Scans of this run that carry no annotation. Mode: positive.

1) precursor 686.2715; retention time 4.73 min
180.104 1
194.116 1
232.097 1
266.104 3
268.116 2
303.169 1
530.229 4
556.209 1
596.241 4
597.246 2
683.266 1
683.768 1
684.267 1
686.272 100

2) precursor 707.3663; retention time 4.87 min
290.107 10
345.182 6
397.178 7
421.179 6
439.185 16
457.196 12
470.264 10
564.270 9
580.266 12
582.284 36
583.282 19
595.349 23
705.349 9
707.363 100

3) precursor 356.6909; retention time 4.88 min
91.054 8
98.006 4
117.071 12
120.080 8
129.069 5
131.087 6
140.053 100
141.057 11
171.096 18
197.074 9
250.159 43
251.159 9
268.154 5
292.178 4

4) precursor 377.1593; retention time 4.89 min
98.006 100
99.008 6
100.002 5
120.081 6
154.033 15
155.027 35
172.043 29
185.075 6
203.085 14
229.065 24
250.159 28
251.162 7
268.170 10
300.137 11

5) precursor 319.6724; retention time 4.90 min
91.054 20
98.005 27
117.069 24
120.080 11
129.069 16
138.037 89
140.052 7
146.095 7
155.028 22
156.048 9
169.080 21
195.060 13
250.159 100
251.161 24

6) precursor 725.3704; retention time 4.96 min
131.081 22
156.047 15
157.133 27
175.144 60
199.054 43
201.123 16
250.157 21
252.169 15
270.132 16
272.196 100
273.201 29
298.124 23
300.192 73
426.186 45

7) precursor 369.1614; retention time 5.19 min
98.006 48
117.070 4
120.080 4
126.038 7
156.048 100
157.051 10
158.044 4
187.090 17
213.069 35
214.073 4
250.159 23
251.162 4
268.169 5
284.142 9

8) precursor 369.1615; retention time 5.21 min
98.006 50
117.070 6
120.081 4
126.038 9
156.048 100
157.051 7
158.045 5
187.090 14
213.069 30
214.071 3
250.159 17
251.160 3
268.168 7
284.144 8

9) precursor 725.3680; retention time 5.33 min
102.055 9
140.053 31
171.095 56
172.099 5
197.075 68
198.077 7
250.160 9
268.148 100
269.150 19
296.143 40
297.147 7
311.177 19
430.234 66
431.236 16

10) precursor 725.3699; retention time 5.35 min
102.055 9
140.053 33
171.095 61
197.075 70
250.160 14
266.133 8
268.148 100
269.151 13
270.144 6
296.143 35
297.147 7
311.176 17
430.234 67
431.237 16

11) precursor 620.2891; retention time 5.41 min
167.118 100
168.122 10
195.113 36
196.116 4
264.117 22
393.969 8
413.975 5
415.973 4
455.987 8
475.994 6
477.988 13
540.007 37
541.011 5
558.016 14

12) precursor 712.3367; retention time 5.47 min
140.053 32
171.095 55
172.099 8
197.075 74
198.077 9
199.071 5
250.161 8
268.148 100
269.151 19
270.142 5
296.144 44
297.146 7
417.204 26
418.206 9

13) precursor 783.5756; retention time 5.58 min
215.179 3
309.258 51
310.261 12
327.270 3
337.253 19
338.257 5
355.264 78
356.267 21
357.275 6
373.274 100
374.278 27
375.281 4
391.284 45
392.288 12

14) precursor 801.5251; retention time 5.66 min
411.251 100
412.255 24
413.267 40
414.271 9

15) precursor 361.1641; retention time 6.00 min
70.995 3
91.054 3
98.006 47
117.070 6
120.081 4
140.053 100
141.056 9
142.049 4
171.095 16
197.075 35
198.078 4
250.160 20
251.162 4
268.150 7

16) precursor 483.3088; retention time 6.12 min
93.069 6
105.072 8
110.061 14
159.118 8
163.150 7
216.185 7
309.260 10
319.245 7
327.271 14
333.240 33
337.256 13
355.258 10
481.296 7
483.310 100

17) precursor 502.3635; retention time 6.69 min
413.236 31
487.337 27
499.334 52
499.373 89
500.301 21
500.379 49
502.360 100

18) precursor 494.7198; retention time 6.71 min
98.005 5
140.053 100
141.058 11
142.050 8
171.095 50
197.074 34
198.078 8
250.159 12
268.151 17
455.314 6

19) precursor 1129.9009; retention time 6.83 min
149.133 3
169.122 3
177.164 3
195.138 3
209.155 3
223.170 3
249.186 3
263.202 3
323.274 5
341.284 13
342.288 3
359.295 100
360.298 25
361.302 3

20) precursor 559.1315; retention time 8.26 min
557.463 5
559.132 100

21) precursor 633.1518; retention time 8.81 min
223.062 3
225.048 3
268.997 2
282.052 1
287.010 2
301.059 2
343.015 2
355.074 2
356.071 3
357.070 4
358.071 1
372.106 1
630.482 1
633.150 100

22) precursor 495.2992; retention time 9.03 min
184.889 15
495.301 100

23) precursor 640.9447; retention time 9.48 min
184.890 18
242.849 9
284.814 10
640.947 100

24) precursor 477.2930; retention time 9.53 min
147.120 5
177.015 4
184.890 14
253.043 100
254.046 9
255.049 4
307.110 10
309.107 47
310.109 14
365.168 29
366.168 9
383.186 4
461.274 4

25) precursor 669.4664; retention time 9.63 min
284.813 8
667.445 4
667.778 4
669.466 100

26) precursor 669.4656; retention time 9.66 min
184.890 5
342.775 8
667.934 5
669.469 100

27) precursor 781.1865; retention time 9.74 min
224.068 2
267.004 2
281.052 4
284.813 3
299.065 2
301.060 2
342.775 3
355.064 5
357.067 5
360.030 2
371.097 2
445.120 2
779.507 4
781.189 100

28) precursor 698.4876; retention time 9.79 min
146.914 5
184.888 5
190.901 3
242.849 4
429.340 4
560.506 3
696.800 6
698.488 100

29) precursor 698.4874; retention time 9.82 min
80.948 4
90.976 3
184.887 4
696.797 10
698.487 100

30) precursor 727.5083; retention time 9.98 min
184.074 8
685.442 3
708.695 2
725.456 4
725.819 3
727.507 100

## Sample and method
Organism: Homo sapiens
Instrument: maXis
Preparation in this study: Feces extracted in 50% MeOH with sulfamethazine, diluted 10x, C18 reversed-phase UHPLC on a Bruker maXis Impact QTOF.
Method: C18 RP-UHPLC, Bruker maXis Impact
Treatment: no buffer
Material: feces
Clinical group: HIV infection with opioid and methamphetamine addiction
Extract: 50% methanol
Study: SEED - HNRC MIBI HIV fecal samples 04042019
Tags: CMI, SEED, HIV, fecal, Human
Repository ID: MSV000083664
